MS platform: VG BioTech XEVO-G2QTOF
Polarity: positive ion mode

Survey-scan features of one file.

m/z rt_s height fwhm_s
139.963 23 2.0e2 3
171.993 23 1.2e2 1
97.966 24 2.5e2 2
153.129 24 1.4e2 2
159.963 26 2.8e2 2
158.003 26 1.4e2 2
145.933 27 1.5e2 4
136.956 27 1.3e2 3
107.949 27 1.2e2 4
154.966 27 1.3e2 7
154.990 27 1.3e2 2
142.962 27 2.7e2 4
145.923 27 1.4e2 5
156.970 28 1.6e2 6
159.970 28 3.0e2 1
143.955 28 1.5e2 4
171.994 30 1.8e2 3
184.987 31 1.9e2 3
140.995 32 1.3e2 2
118.939 32 1.3e2 2
149.931 32 1.2e2 3
118.943 32 3.7e2 4
145.928 32 2.3e2 5
96.961 33 2.2e2 2
97.968 33 1.9e2 2
186.979 33 1.2e2 2
117.936 35 2.0e2 4
140.997 35 1.2e2 2
184.985 35 2.2e2 2
139.962 36 2.0e2 9
96.960 36 1.5e2 2
113.966 36 3.0e2 2
163.940 36 2.6e2 6
187.964 36 1.3e2 2
147.931 37 1.5e2 6
113.963 37 3.6e2 13
156.965 38 1.6e2 9
96.958 38 1.4e2 5
118.943 39 2.1e2 9
96.960 39 1.5e2 4
142.959 39 1.5e2 10
97.968 40 2.0e2 5
184.985 40 1.8e2 5
158.003 40 1.4e2 2
169.979 40 1.2e2 1
117.934 41 1.8e2 3
184.989 41 1.9e2 5
159.963 41 1.8e2 4
157.013 43 3.1e2 4
94.042 43 2.3e2 4
272.936 43 1.6e2 2
123.042 43 1.4e2 4
88.989 44 3.4e2 4
68.982 44 3.1e2 4
73.530 44 2.7e2 4
94.545 44 2.5e2 2
204.968 44 2.4e2 2
100.024 44 1.8e2 4
106.004 44 1.4e2 3
414.872 45 3.4e2 3
66.020 45 2.1e2 3
227.985 45 2.1e2 3
151.949 50 3.4e2 8
106.051 52 3.6e2 4
70.067 55 2.6e2 5
517.019 55 1.3e2 8
115.038 56 3.7e2 11
95.047 56 1.9e2 5
429.941 56 1.6e2 9
523.182 57 3.5e2 4
124.039 57 3.1e2 6
494.009 57 2.6e2 7
168.989 57 2.6e2 6
613.172 57 2.4e2 7
99.043 57 2.0e2 8
572.067 57 2.0e2 7
171.027 57 1.6e2 5
231.098 58 2.4e2 5
494.999 58 2.1e2 4
516.999 58 1.6e2 8
324.016 58 1.4e2 4
410.022 60 2.2e2 5
216.969 60 1.9e2 8
123.058 60 1.2e2 12
207.048 60 1.2e2 7
300.045 60 3.9e2 8
605.016 60 1.8e2 8
365.103 60 1.6e2 3
113.021 60 1.6e2 9
363.974 60 1.2e2 7
300.042 61 2.6e2 5
664.111 61 2.5e2 7
172.059 63 2.8e2 8
285.915 63 2.5e2 4
150.979 64 2.5e2 8
216.966 64 2.2e2 9
113.963 64 2.5e2 9
393.986 64 1.3e2 4
157.018 64 2.8e2 2
144.981 65 1.8e2 7
405.022 65 1.8e2 2
89.024 65 2.6e2 2
131.033 65 2.1e2 8
230.993 65 1.9e2 7
171.029 65 1.5e2 4
233.985 65 1.3e2 4
113.967 65 1.2e2 3
101.022 66 2.8e2 2
128.951 66 2.7e2 6
231.965 66 1.2e2 2
262.097 66 1.3e2 3
284.134 66 1.2e2 2
160.061 66 3.3e2 6
158.958 66 2.1e2 3
89.020 66 1.5e2 2
115.036 66 2.6e2 1
206.962 66 1.5e2 4
172.977 66 1.4e2 2
142.121 67 3.1e2 2
143.033 67 2.2e2 3
142.125 67 2.0e2 2
246.094 67 2.0e2 1
286.918 67 1.9e2 3
162.020 67 1.8e2 4
277.037 67 2.4e2 1
363.969 67 1.2e2 2
310.091 67 2.5e2 3
363.975 67 1.8e2 1
229.972 67 1.8e2 4
162.078 67 1.3e2 3
158.964 68 2.6e2 2
229.976 68 2.2e2 2
128.951 68 1.8e2 2
138.053 68 1.6e2 2
203.054 68 1.3e2 2
322.967 68 2.9e2 4
115.039 68 2.9e2 5
116.072 68 2.7e2 3
174.079 68 2.6e2 2
102.052 68 1.9e2 2
114.971 68 1.5e2 3
101.023 68 1.9e2 1
153.125 68 1.4e2 2
261.036 68 1.8e2 2
130.085 68 1.6e2 1
150.056 68 2.8e2 2
244.076 68 2.4e2 1
310.087 68 2.2e2 5
262.092 68 1.5e2 2
102.056 68 1.2e2 2
158.960 69 2.9e2 1
188.091 69 2.6e2 5
116.070 69 2.2e2 6
263.018 69 3.9e2 3
229.943 69 1.9e2 2
244.079 69 1.8e2 2
113.025 69 1.6e2 1
133.033 69 1.6e2 3
277.925 69 1.3e2 1
175.023 70 3.1e2 10
95.015 70 3.0e2 1
230.989 70 4.0e2 5
131.034 70 3.0e2 3
310.084 70 1.5e2 5
309.085 70 1.5e2 1
142.125 70 1.4e2 1
158.963 70 3.4e2 2
174.076 70 2.6e2 4
233.057 70 2.5e2 1
230.985 70 2.5e2 3
128.954 70 2.1e2 2
130.970 70 1.8e2 1
172.058 70 1.7e2 2
263.957 71 2.0e2 2
131.030 71 1.5e2 3
115.044 71 1.4e2 1
229.952 71 1.3e2 1
193.926 71 1.3e2 5
305.963 71 1.6e2 1
405.018 71 1.6e2 2
159.030 71 1.2e2 1
381.074 71 2.5e2 4
130.965 71 3.2e2 1
162.075 71 1.3e2 4
72.080 72 2.1e2 4
138.055 72 1.4e2 2
335.939 72 2.4e2 3
128.071 72 1.3e2 2
150.053 74 1.3e2 4
275.996 74 1.3e2 1
210.928 74 1.2e2 2
143.035 74 1.9e2 1
277.035 74 1.3e2 4
130.084 74 2.4e2 3
201.959 75 1.2e2 2
130.087 75 3.5e2 4
114.973 75 1.2e2 3
150.061 76 2.0e2 1
263.960 76 2.0e2 5
101.026 76 1.6e2 2
115.038 76 2.3e2 2
101.023 76 1.7e2 4
230.992 76 2.2e2 4
244.086 76 1.4e2 1
147.029 77 2.1e2 3
160.058 77 1.6e2 3
143.033 77 1.5e2 3
381.079 77 2.5e2 3
111.007 77 2.5e2 7
172.059 77 2.2e2 3
179.932 77 1.5e2 2
160.096 78 3.2e2 6
115.035 78 1.9e2 3
136.061 78 1.4e2 4
127.040 78 1.3e2 2
138.057 78 1.3e2 2
102.056 79 2.1e2 2
335.944 79 1.5e2 3
169.974 79 1.3e2 2
100.040 80 3.6e2 6
343.115 80 2.5e2 5
148.056 80 2.0e2 6
381.072 80 1.4e2 3
305.964 80 1.2e2 6
345.131 80 2.0e2 5
148.059 80 1.8e2 6
100.036 81 2.3e2 4
130.052 81 1.9e2 9
172.977 81 1.9e2 3
104.054 81 1.9e2 4
116.070 81 1.7e2 5
151.055 81 1.4e2 4
245.087 81 1.3e2 7
245.057 83 2.2e2 3
201.957 83 1.5e2 4
340.088 83 1.2e2 4
130.049 83 1.8e2 9
346.052 83 1.5e2 6
111.004 84 2.0e2 1
307.083 84 1.7e2 4
128.952 84 2.4e2 10
202.956 84 2.1e2 6
317.016 84 2.1e2 4
291.067 84 1.2e2 6
162.074 85 1.4e2 8
340.078 85 1.4e2 3
231.100 85 1.2e2 6
317.025 85 1.2e2 3
263.948 85 2.0e2 3
247.104 85 1.6e2 3
233.979 85 1.6e2 5
180.052 85 1.5e2 9
102.054 85 1.5e2 11
309.163 86 1.8e2 2
175.026 86 1.5e2 3
426.008 86 1.4e2 6
148.060 87 2.0e2 6
142.123 87 1.2e2 2
335.939 88 3.5e2 6
230.989 88 2.7e2 12
116.070 88 1.3e2 3
332.556 88 1.3e2 2
162.077 89 2.0e2 4
147.028 89 3.7e2 7
291.953 89 2.2e2 4
335.949 89 1.8e2 5
111.006 90 3.2e2 7
287.984 90 1.8e2 4
437.969 90 1.7e2 8
98.985 91 2.1e2 3
143.958 92 2.2e2 6
123.057 92 1.3e2 5
189.040 92 1.4e2 2
335.938 92 2.3e2 2
84.043 92 1.6e2 1
98.982 93 2.6e2 1
524.065 93 1.3e2 1
113.963 93 2.3e2 3
175.023 93 2.2e2 2
428.039 93 1.7e2 1
277.034 93 1.3e2 1
115.040 94 1.6e2 2
128.950 94 3.8e2 12
142.122 94 1.9e2 3
123.054 94 2.2e2 5
160.105 94 3.4e2 1
309.094 94 1.9e2 1
428.031 94 1.5e2 2
302.061 94 1.3e2 2
184.986 94 1.7e2 1
136.074 94 1.2e2 4
264.109 94 1.2e2 1
188.090 95 3.1e2 4
142.086 95 1.7e2 1
332.562 95 1.6e2 1
381.082 95 1.4e2 2
120.065 95 2.0e2 2
111.009 95 1.8e2 4
84.046 95 1.5e2 1
664.119 95 1.5e2 1
190.067 95 1.4e2 1
182.085 95 2.3e2 2
201.961 95 1.8e2 1
182.981 95 1.3e2 1
165.052 96 2.1e2 1
162.077 96 1.6e2 4
202.957 96 3.6e2 1
256.137 96 1.2e2 2
230.989 96 1.5e2 1
172.065 96 1.2e2 1
223.067 96 1.3e2 2
159.962 96 1.3e2 2
182.987 96 1.6e2 1
114.051 96 1.4e2 0
127.038 96 1.4e2 2
118.941 96 1.3e2 2
143.960 96 1.3e2 1
147.029 96 1.9e2 2
120.064 97 2.0e2 1
381.073 97 1.4e2 1
114.972 97 1.2e2 3
230.945 97 1.2e2 1
256.130 97 2.1e2 1
127.039 98 1.3e2 1
160.110 98 2.3e2 1
263.957 98 1.4e2 1
186.959 98 1.5e2 1
157.010 99 3.1e2 1
127.036 99 1.5e2 1
113.968 99 1.3e2 1
182.982 99 1.2e2 2
140.995 99 1.5e2 1
123.052 99 1.4e2 2
143.034 99 1.4e2 1
153.126 99 1.4e2 1
123.057 99 1.3e2 1
148.061 99 1.9e2 4
114.970 99 2.0e2 1
188.092 99 2.0e2 1
335.934 99 1.4e2 1
190.074 99 1.3e2 1
143.960 100 1.5e2 2
263.959 100 1.4e2 1
117.934 100 1.3e2 1
113.964 100 2.8e2 7
186.955 100 2.2e2 1
96.959 100 1.3e2 1
182.986 101 1.7e2 2
98.984 101 2.4e2 1
139.961 101 1.4e2 1
136.073 101 1.8e2 1
135.942 101 1.6e2 2
143.958 101 1.7e2 2
130.049 101 3.9e2 2
184.988 102 1.3e2 1
182.983 102 2.2e2 1
114.969 102 1.3e2 1
123.053 102 1.2e2 1
129.014 102 1.8e2 4
113.961 103 2.8e2 5
157.012 103 1.3e2 5
98.984 103 1.7e2 4
153.127 103 1.3e2 4
213.982 104 3.1e2 5
190.071 104 2.4e2 3
139.006 104 2.0e2 3
217.950 104 1.8e2 2
261.937 104 1.4e2 7
389.119 104 1.3e2 2
169.976 105 2.1e2 2
241.154 105 1.8e2 3
114.972 105 1.2e2 4
189.958 105 2.6e2 3
332.141 105 2.0e2 3
309.095 105 2.0e2 3
261.942 105 2.3e2 4
188.095 105 1.2e2 3
116.069 106 1.6e2 4
193.068 106 1.2e2 4
113.033 106 1.8e2 4
175.086 106 1.2e2 4
183.082 106 2.5e2 3
179.045 106 1.4e2 2
147.043 107 2.6e2 3
130.086 107 2.0e2 5
307.594 107 2.0e2 2
133.106 108 2.6e2 3
176.088 108 2.5e2 2
170.065 108 2.1e2 5
381.077 108 1.2e2 5
613.166 108 2.6e2 3
184.986 108 1.6e2 4
138.093 108 3.3e2 3
130.049 109 3.0e2 4
182.987 109 2.6e2 6
166.074 109 1.8e2 4
171.991 109 1.7e2 2
154.991 109 1.3e2 1
298.571 109 1.8e2 5
484.121 109 1.6e2 4
